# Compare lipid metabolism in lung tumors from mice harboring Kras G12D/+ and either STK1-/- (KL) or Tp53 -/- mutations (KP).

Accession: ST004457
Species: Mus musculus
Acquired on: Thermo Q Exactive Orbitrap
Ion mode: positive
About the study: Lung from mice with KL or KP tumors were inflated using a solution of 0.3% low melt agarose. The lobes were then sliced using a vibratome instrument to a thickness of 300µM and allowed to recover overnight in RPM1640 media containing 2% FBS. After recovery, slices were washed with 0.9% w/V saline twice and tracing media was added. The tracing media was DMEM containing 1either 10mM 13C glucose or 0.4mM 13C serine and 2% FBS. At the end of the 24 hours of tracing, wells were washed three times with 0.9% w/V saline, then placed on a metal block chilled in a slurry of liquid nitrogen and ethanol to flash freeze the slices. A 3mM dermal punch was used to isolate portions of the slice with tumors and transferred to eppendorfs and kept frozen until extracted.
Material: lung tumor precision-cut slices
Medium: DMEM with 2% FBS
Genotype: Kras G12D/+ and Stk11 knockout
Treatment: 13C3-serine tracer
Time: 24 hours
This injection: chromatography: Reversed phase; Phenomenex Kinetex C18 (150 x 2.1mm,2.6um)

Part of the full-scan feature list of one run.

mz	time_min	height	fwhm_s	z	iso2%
726.506	10.94	3.1e7	5	1	-
901.804	10.94	2.0e7	12	1	-
601.519	10.94	1.9e8	5	1	10
790.559	10.94	1.1e8	5	1	11
625.519	10.94	1.0e8	6	1	11
773.532	10.94	5.1e7	5	1	11
886.579	10.97	1.5e7	5	1	14
1451.031	10.97	1.1e7	5	1	46
869.553	10.98	9.6e7	5	1	15
609.523	10.98	8.5e7	5	1	9
678.506	11.01	1.8e9	6	1	10
585.523	11.01	6.0e7	5	1	8
845.553	11.01	5.9e7	6	1	13
1356.006	11.01	4.5e7	4	1	37
752.521	11.01	1.9e7	8	1	-
1401.016	11.03	5.8e7	5	1	36
551.503	11.04	5.9e8	6	1	8
740.543	11.04	1.6e8	6	1	10
723.516	11.04	9.5e7	6	1	10
1446.026	11.05	2.7e7	5	1	39
613.271	11.06	2.6e7	5	1	4
837.548	11.08	2.7e7	5	1	15
854.574	11.08	2.6e7	5	1	11
728.522	11.08	4.9e7	12	-	-
701.559	11.09	4.8e8	5	1	10
710.614	11.09	7.6e7	5	1	10
871.569	11.10	2.0e7	5	1	18
611.539	11.10	1.8e7	5	1	10
1427.031	11.12	1.2e7	5	1	32
577.519	11.15	7.4e8	6	1	9
766.558	11.15	2.4e8	6	1	11
749.532	11.15	1.3e8	6	1	11
1498.057	11.15	3.8e7	5	1	38
1453.047	11.15	7.7e7	5	1	39
1408.037	11.17	3.6e7	5	1	39
704.522	11.20	1.8e9	8	1	10
762.527	11.20	2.5e7	12	1	-
651.534	11.21	8.2e7	7	1	9
928.590	11.21	6.8e7	5	1	17
765.536	11.21	9.6e6	11	-	-
911.564	11.22	3.9e7	6	1	16
627.534	11.24	2.5e8	6	1	11
904.590	11.24	1.5e8	6	1	16
887.564	11.24	1.2e8	6	1	15
689.559	11.24	5.9e7	5	1	10
880.590	11.24	3.1e7	6	1	17
863.564	11.24	3.0e7	6	1	15
823.748	11.24	2.9e7	27	1	18
728.522	11.25	5.0e8	5	1	-
603.534	11.25	1.6e8	11	1	8
820.738	11.25	1.4e7	26	1	28
719.569	11.27	9.2e7	5	1	10
778.537	11.28	2.9e8	5	1	12
840.574	11.29	2.2e7	5	1	13
1434.052	11.29	1.1e7	9	-	-
823.548	11.29	1.0e7	6	1	13
692.522	11.31	2.3e8	5	1	9
836.543	11.31	4.2e7	10	1	26
839.553	11.31	3.6e7	9	1	10
1508.067	11.32	9.9e6	7	1	-
1422.053	11.32	9.8e6	5	1	35
862.624	11.33	2.3e7	5	1	16
754.537	11.34	3.6e8	6	1	-
792.574	11.34	5.3e7	10	-	-
816.574	11.34	3.0e7	6	1	16
775.548	11.34	2.7e7	10	1	12
730.538	11.35	1.5e9	9	1	11
1484.068	11.35	2.5e7	5	1	-
716.522	11.35	1.9e7	6	1	-
799.548	11.35	1.5e7	6	1	13
1460.068	11.35	5.2e7	6	1	43
812.543	11.36	7.3e7	11	1	18
788.543	11.36	2.6e7	12	1	-
793.577	11.36	2.3e7	11	1	-
815.553	11.37	3.2e7	11	1	10
653.550	11.37	1.3e7	9	1	15
930.606	11.37	9.6e6	7	1	24
750.564	11.38	2.5e7	5	1	9
791.553	11.38	1.2e7	11	-	-
664.527	11.39	8.4e7	5	1	8
712.491	11.39	1.6e7	6	1	-
752.519	11.39	9.4e6	9	1	-
688.491	11.40	3.1e7	6	1	11
1534.084	11.41	1.4e7	5	1	-
596.566	11.41	9.5e6	5	1	10
804.553	11.42	3.2e8	6	1	14
906.606	11.43	1.5e7	5	1	16
1448.069	11.43	9.3e6	5	1	44
718.538	11.44	2.6e8	5	1	10
629.550	11.44	2.6e7	4	1	9
889.580	11.44	1.1e7	4	1	17
1510.084	11.44	1.1e7	5	1	-
780.553	11.46	3.3e8	5	1	12
723.569	11.46	3.2e7	4	1	10
1560.100	11.46	1.0e7	5	1	55
721.585	11.46	8.9e6	4	1	-
756.553	11.47	6.7e8	5	1	12
878.569	11.47	3.1e7	4	1	16
762.506	11.47	2.7e7	5	1	14
1536.099	11.47	1.5e7	5	1	-
1512.099	11.48	2.1e7	4	1	43
1474.084	11.48	1.2e7	4	1	32
690.543	11.49	3.3e7	5	1	10
1459.121	11.50	4.7e7	3	1	47
738.506	11.50	2.9e7	5	1	15
1433.106	11.50	1.5e7	4	1	44
1421.106	11.50	1.1e7	4	1	46
703.575	11.51	2.5e9	4	1	12
1406.143	11.51	1.2e8	3	1	45
714.505	11.51	2.0e7	4	1	14
1483.121	11.51	2.0e7	4	1	40
725.556	11.51	1.2e7	4	1	12
854.569	11.52	3.4e7	4	1	23
792.553	11.53	1.1e7	5	1	22
579.534	11.53	8.8e6	7	1	-
1409.105	11.54	1.3e8	4	1	39
1462.084	11.54	2.8e7	9	1	-
830.569	11.55	3.3e7	8	1	17
1436.068	11.55	1.3e7	7	1	-
1486.084	11.56	3.6e7	6	1	-
1412.068	11.58	8.2e8	6	1	38
706.538	11.59	4.2e9	7	1	10
728.519	11.61	1.6e7	8	1	-
768.553	11.63	1.5e7	5	1	16
1512.099	11.63	1.1e7	5	1	-
757.556	11.63	7.3e7	4	1	-
806.569	11.63	5.1e7	4	1	13
744.553	11.63	3.6e7	4	1	9
764.558	11.63	1.9e7	4	1	12
664.491	11.63	1.8e7	4	1	10
738.506	11.63	1.5e7	4	1	13
794.589	11.63	1.3e7	4	1	12
720.495	11.63	1.1e7	3	1	-
782.569	11.64	1.2e8	3	1	12
605.550	11.64	3.3e7	4	1	10
1488.098	11.64	2.6e7	5	1	40
641.303	11.64	1.4e7	3	1	-
738.646	11.64	1.3e7	3	1	14
740.557	11.65	3.5e7	3	1	11
790.558	11.65	2.5e7	4	1	11
729.591	11.65	1.3e7	3	1	14
696.496	11.65	1.3e7	4	1	-
1438.084	11.66	2.2e8	4	1	41
1514.114	11.66	1.8e7	4	1	45
716.558	11.66	1.1e7	3	1	-
1464.100	11.73	9.4e8	7	1	43
1437.137	11.73	2.1e7	4	1	48
705.590	11.74	1.3e8	6	1	28
732.554	11.75	4.5e9	9	1	12
754.535	11.75	1.5e7	9	1	-
1422.053	11.76	1.9e7	4	1	38
690.506	11.76	4.9e7	6	1	11
766.574	11.78	1.2e7	4	1	18
1538.115	11.79	2.5e8	4	1	-
806.569	11.80	2.2e9	4	1	15
1612.131	11.80	1.2e8	3	1	56
1512.100	11.81	1.6e7	4	1	-
1526.116	11.82	3.2e7	4	1	44
1452.100	11.82	2.2e7	4	1	38
1588.131	11.83	1.2e8	4	1	51
1514.115	11.83	7.9e7	4	1	-
720.553	11.83	3.2e8	5	1	10
1490.115	11.83	4.9e7	10	1	-
1488.100	11.83	8.9e6	6	1	-
782.569	11.84	1.6e9	7	1	-
1564.131	11.84	1.9e8	5	1	50
1502.116	11.84	4.4e7	5	1	44
785.577	11.85	3.9e7	7	1	-
1478.116	11.86	3.7e7	5	1	40
1546.083	11.86	1.2e7	6	1	-
1540.131	11.87	2.5e8	6	1	50
764.522	11.87	7.8e7	9	1	16
1448.106	11.88	1.5e7	5	1	-
1472.107	11.88	9.1e6	6	1	-
758.569	11.89	2.0e9	8	1	12
1516.131	11.89	1.9e8	6	1	43
690.543	11.89	7.5e7	7	1	-
1522.084	11.90	2.8e7	6	1	50
1498.083	11.90	3.7e7	5	1	48
1474.121	11.91	2.1e7	8	-	-
740.522	11.92	2.5e8	7	1	14
1450.120	11.92	4.4e7	5	1	38
722.511	11.92	2.1e7	7	1	11
1474.083	11.92	1.4e7	5	1	45
1480.036	11.93	8.9e6	5	1	51
692.559	11.94	4.3e8	6	1	10
716.522	11.94	1.8e8	6	1	13
832.585	11.94	4.5e7	7	1	16
1475.125	11.94	2.0e7	8	-	-
1456.036	11.94	9.9e6	4	1	46
648.496	11.95	1.1e7	6	1	-
1424.105	11.95	9.5e6	6	1	-
1505.134	11.96	1.1e7	6	-	-
790.538	11.97	4.0e7	5	1	14
724.528	11.97	1.6e7	6	1	12
808.584	11.97	4.7e8	6	1	13
751.600	11.97	2.8e7	5	1	12
1568.155	11.97	1.5e7	7	-	-
746.569	11.98	2.6e8	6	1	11
1592.158	11.98	1.3e7	6	1	41
784.584	12.00	4.4e8	6	1	12
944.770	12.00	1.4e7	6	1	31
766.538	12.01	1.2e8	5	1	15
716.559	12.02	2.4e8	5	1	-
947.780	12.02	2.7e7	6	1	26
873.764	12.02	1.7e7	7	1	23
1476.133	12.02	1.3e7	9	1	33
870.754	12.02	1.2e7	7	1	25
742.538	12.03	6.6e7	4	1	12
714.618	12.03	1.4e7	6	1	-
796.584	12.03	1.1e7	5	1	14
1503.155	12.03	1.1e7	4	1	-
1434.126	12.03	9.9e6	3	1	108
718.574	12.04	5.4e8	4	1	10
674.511	12.04	6.9e7	4	1	8
790.574	12.04	2.1e8	3	1	-
731.606	12.04	8.6e7	3	1	12
834.601	12.04	1.2e7	4	1	13
772.584	12.04	1.2e7	4	1	12
820.584	12.04	1.2e7	5	1	19
1492.130	12.05	2.3e7	4	1	-
1452.136	12.06	7.8e7	4	1	37
1518.145	12.06	4.3e7	3	1	42
1524.136	12.06	3.3e7	4	1	-
1466.116	12.06	1.7e7	5	1	-
756.550	12.06	1.2e7	9	1	-
538.519	12.06	1.0e7	7	1	-
1408.074	12.06	9.3e6	3	1	54
520.508	12.07	1.6e7	7	1	12
734.569	12.08	3.9e9	9	1	12
1468.131	12.11	1.1e9	6	1	43
1482.089	12.13	5.9e7	5	1	-
1500.136	12.14	4.0e7	6	1	-
1526.151	12.15	3.4e7	6	1	-
748.526	12.16	1.5e8	6	1	11
766.573	12.16	9.7e7	6	1	-
792.589	12.17	1.1e8	6	1	15
1476.137	12.17	1.3e7	5	1	-
1458.090	12.17	7.9e7	4	1	43
692.522	12.17	1.7e7	5	1	11
742.573	12.18	4.0e7	5	1	-
1472.048	12.18	1.1e7	4	1	88
724.528	12.19	4.7e8	6	1	11
1502.151	12.19	5.8e7	5	1	52
1448.048	12.19	2.7e7	4	1	51
1478.151	12.19	1.4e7	6	1	46
768.589	12.20	4.0e8	6	1	12
706.574	12.20	2.2e7	5	1	12
1552.168	12.20	9.7e6	7	1	-
1492.116	12.20	9.4e6	4	1	-
1494.147	12.21	1.8e8	7	1	42
1528.167	12.21	5.4e7	5	1	47
669.334	12.21	1.1e7	5	1	-
1508.105	12.21	9.0e6	7	1	-
1484.105	12.22	5.9e7	6	1	-
700.527	12.22	5.6e7	7	1	9
744.590	12.23	1.2e8	7	1	11
1505.169	12.23	1.8e7	6	1	19
774.542	12.23	1.6e7	7	1	14
1461.106	12.24	1.5e7	9	1	-
1520.163	12.24	2.2e8	5	1	46
1451.065	12.24	8.9e6	7	1	36
760.585	12.25	2.3e9	7	1	12
726.543	12.25	1.9e8	7	-	-
1486.117	12.25	3.8e7	7	1	31
818.606	12.25	9.8e6	9	1	-
1510.120	12.26	1.6e7	7	1	49
1478.116	12.27	1.0e7	5	1	52
727.547	12.28	8.8e7	7	1	5
1571.182	12.28	1.5e7	6	-	-
718.538	12.29	1.2e8	7	1	12
702.544	12.29	2.7e7	6	1	11
750.543	12.30	1.3e8	7	1	11
1508.164	12.30	1.4e7	5	1	41
540.535	12.31	3.8e7	5	-	-
521.456	12.31	1.3e7	6	1	8
1554.182	12.31	1.0e7	7	1	40
748.585	12.31	1.5e8	10	1	10
541.538	12.31	2.5e7	5	-	-
733.622	12.31	2.4e7	6	1	33
783.637	12.31	1.7e7	6	1	16
794.605	12.32	1.2e8	5	1	13
542.542	12.32	3.0e7	5	1	6
733.558	12.33	1.5e7	17	-	-
1594.178	12.34	1.6e7	5	1	-
1568.163	12.34	1.4e7	5	1	-
834.600	12.35	4.0e8	5	1	15
752.559	12.35	7.4e7	5	1	14
803.632	12.35	3.0e7	5	1	15
630.509	12.35	1.2e7	5	1	10
732.590	12.36	1.1e7	6	-	-
792.554	12.37	2.3e8	5	1	21
1570.177	12.37	1.7e7	11	-	-
1544.162	12.38	1.7e7	5	1	81
1644.194	12.38	1.0e7	3	1	54
1620.195	12.39	2.2e7	4	1	44
810.600	12.40	8.1e8	5	1	14
1596.194	12.40	2.4e7	5	1	56
1572.191	12.40	1.5e7	7	-	-
1478.153	12.41	1.3e7	7	-	-
1578.146	12.41	1.3e7	5	1	55
786.600	12.42	6.5e8	7	1	13
1528.169	12.42	4.4e7	5	1	50
770.606	12.42	2.1e7	11	1	16
721.582	12.42	1.2e7	3	-	-
768.554	12.43	3.8e8	7	1	17
809.653	12.43	8.5e7	9	1	-
1554.143	12.43	1.2e7	5	1	61
1573.197	12.43	1.1e7	6	1	-
1504.168	12.44	5.7e7	5	1	51
1452.137	12.44	2.1e7	7	1	-
1536.098	12.44	1.1e7	5	1	65
718.575	12.45	1.4e9	6	1	-
1436.142	12.45	7.6e7	5	1	-
1486.121	12.45	2.0e7	5	1	65
1479.157	12.45	1.2e7	7	-	-
744.553	12.45	1.0e8	7	1	18
1462.120	12.45	8.8e6	4	1	-
582.509	12.47	2.1e7	6	1	9
1438.156	12.48	7.5e7	6	1	-
676.527	12.48	6.4e7	7	1	8
1507.185	12.48	1.9e7	7	1	19
547.472	12.48	1.6e7	6	1	11
1531.187	12.48	1.1e7	9	1	-
1489.138	12.48	1.0e7	6	1	20
1480.166	12.49	1.1e7	19	-	-
656.525	12.50	1.2e7	6	1	-
720.589	12.52	1.6e9	7	1	11
1440.171	12.52	8.8e7	6	1	31
1454.150	12.52	2.1e7	8	1	44
1481.171	12.52	9.3e6	11	-	-
836.616	12.52	6.0e7	7	1	16
742.572	12.52	1.3e7	8	1	-
779.632	12.53	5.7e7	6	1	11
794.570	12.53	4.0e7	6	1	21
774.600	12.53	3.6e7	7	1	13
678.544	12.54	1.5e7	6	1	11
737.585	12.54	1.4e7	6	1	11
730.540	12.55	1.2e7	6	1	-
847.757	12.56	8.9e6	22	1	-
744.590	12.57	1.1e8	6	1	-
550.628	12.57	1.2e7	10	1	9
702.543	12.58	2.4e8	6	1	9
632.525	12.58	2.1e7	6	1	9
829.648	12.58	2.1e7	6	1	15
849.764	12.58	2.8e7	31	1	18
794.605	12.59	4.6e7	6	1	-
846.754	12.59	1.4e7	25	-	-
706.540	12.62	4.7e7	6	1	11
608.525	12.62	3.4e7	6	1	9
573.488	12.62	1.6e7	6	1	9
746.606	12.63	4.4e8	6	1	11
812.616	12.64	1.1e8	6	1	14
704.559	12.64	6.1e7	5	1	10
818.605	12.64	2.1e7	5	1	-
732.590	12.64	1.1e7	13	1	-
663.454	12.65	1.4e8	5	1	11
770.569	12.65	3.2e7	6	1	20
680.480	12.65	1.5e7	5	1	14
759.637	12.65	9.4e7	6	1	15
776.558	12.66	1.3e8	6	1	-
796.621	12.66	1.0e8	5	1	13
754.575	12.67	5.9e7	5	1	13
682.540	12.68	5.1e7	6	1	12
734.605	12.68	1.7e7	6	-	-
548.540	12.69	1.1e7	5	1	18
1508.199	12.69	1.0e7	5	1	42
566.550	12.69	9.2e6	5	1	20
1525.198	12.71	4.3e7	5	1	19
720.555	12.71	1.6e7	6	1	15
762.601	12.72	1.3e9	6	1	12
1524.195	12.73	4.8e7	5	-	-
820.621	12.73	2.6e7	7	1	-
794.709	12.73	2.4e7	6	1	15
752.559	12.74	2.2e8	6	1	9
1514.152	12.74	1.5e7	5	1	57
784.583	12.74	1.5e7	7	1	-
778.575	12.75	4.7e7	10	1	13
770.605	12.75	1.1e7	8	1	-
800.616	12.75	9.1e6	10	1	14
541.483	12.76	1.6e7	5	1	9
558.509	12.77	1.8e8	5	1	6
658.540	12.77	4.8e7	6	1	10
728.559	12.77	3.5e7	7	1	8
523.472	12.78	4.2e8	5	1	7
563.464	12.78	1.1e7	4	1	8
822.637	12.79	1.2e7	15	1	17
772.621	12.79	2.6e7	10	1	13
785.653	12.80	1.4e8	10	1	13
634.540	12.80	4.0e7	5	1	11
754.575	12.81	6.3e7	5	1	13
697.365	12.81	5.9e7	5	1	4
1550.210	12.81	1.1e7	6	1	47
788.616	12.83	6.4e8	6	1	13
746.570	12.83	1.7e8	6	1	15
1576.226	12.84	1.4e7	5	1	47
838.632	12.86	6.7e7	13	1	15
796.585	12.86	6.2e7	6	1	24
1599.278	12.86	1.5e7	6	1	57
769.622	12.87	1.0e7	7	-	-
